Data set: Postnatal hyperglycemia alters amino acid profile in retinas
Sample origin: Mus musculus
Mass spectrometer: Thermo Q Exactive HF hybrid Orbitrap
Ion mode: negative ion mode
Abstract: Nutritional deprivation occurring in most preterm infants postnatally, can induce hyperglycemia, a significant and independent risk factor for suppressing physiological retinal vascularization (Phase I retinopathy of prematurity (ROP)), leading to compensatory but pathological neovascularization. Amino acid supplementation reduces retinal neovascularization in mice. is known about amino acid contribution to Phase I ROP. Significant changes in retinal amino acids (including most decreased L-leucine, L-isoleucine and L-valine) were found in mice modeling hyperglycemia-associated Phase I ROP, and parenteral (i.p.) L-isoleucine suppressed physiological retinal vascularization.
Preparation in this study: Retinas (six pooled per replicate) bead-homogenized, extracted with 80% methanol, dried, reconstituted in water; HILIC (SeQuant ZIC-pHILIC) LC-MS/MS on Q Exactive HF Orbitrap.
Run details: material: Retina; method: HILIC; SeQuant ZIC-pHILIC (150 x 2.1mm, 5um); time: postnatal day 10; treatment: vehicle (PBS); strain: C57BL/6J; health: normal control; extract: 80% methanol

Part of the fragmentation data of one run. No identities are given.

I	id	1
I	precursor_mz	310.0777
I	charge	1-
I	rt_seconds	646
ProductMz    Relative
57.033       13
71.012       14
74.024       17
83.012       9
85.029       10
99.007       62
111.007      40
112.987      64
118.050      100
129.019      29
142.998      20
173.008      89
187.005      8
217.046      32

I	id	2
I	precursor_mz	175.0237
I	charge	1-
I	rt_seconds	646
ProductMz    Relative
59.013       19
71.013       29
72.992       2
85.028       2
87.008       47
112.987      2
115.003      100
175.024      38

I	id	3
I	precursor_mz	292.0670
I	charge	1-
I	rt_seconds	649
ProductMz    Relative
72.008       7
74.024       12
99.008       12
112.987      22
118.050      100
142.997      45
173.008      52
175.041      4

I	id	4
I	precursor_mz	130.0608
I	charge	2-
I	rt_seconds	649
ProductMz    Relative
88.039       100
128.034      5

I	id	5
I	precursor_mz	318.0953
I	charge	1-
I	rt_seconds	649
ProductMz    Relative
60.992       19
78.958       59
94.108       3
96.968       8
125.000      9
152.995      6
171.006      100
182.058      5
197.021      16
213.212      31
213.238      7
250.083      3
256.095      7
279.347      4

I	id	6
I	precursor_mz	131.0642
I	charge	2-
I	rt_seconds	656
ProductMz    Relative
53.722       12
53.965       15
88.039       57
88.089       14
89.042       100
119.145      14

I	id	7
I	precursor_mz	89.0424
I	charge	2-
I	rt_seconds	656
ProductMz    Relative
54.688       10
85.070       9
89.042       100

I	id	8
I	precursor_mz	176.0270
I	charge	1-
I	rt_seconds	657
ProductMz    Relative
59.013       21
60.016       11
71.013       19
72.016       21
72.992       3
87.007       31
88.011       34
115.002      58
116.006      100
129.954      3
176.027      63

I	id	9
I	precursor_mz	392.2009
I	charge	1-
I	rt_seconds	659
ProductMz    Relative
88.039       60
129.141      8
130.061      100
276.827      8

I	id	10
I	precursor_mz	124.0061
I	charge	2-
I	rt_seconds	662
ProductMz    Relative
79.956       100
106.980      2
124.006      82

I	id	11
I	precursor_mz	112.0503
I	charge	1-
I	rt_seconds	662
ProductMz    Relative
67.333       5
72.128       5
97.027       18
99.466       5
112.050      100

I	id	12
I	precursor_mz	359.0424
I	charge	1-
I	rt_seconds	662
ProductMz    Relative
56.019       1
61.009       3
67.017       2
83.012       5
85.028       2
87.007       4
95.012       4
109.936      2
111.008      2
139.003      7
157.014      4
175.024      4
200.999      3
201.020      54
219.031      4
341.031      3
359.042      100
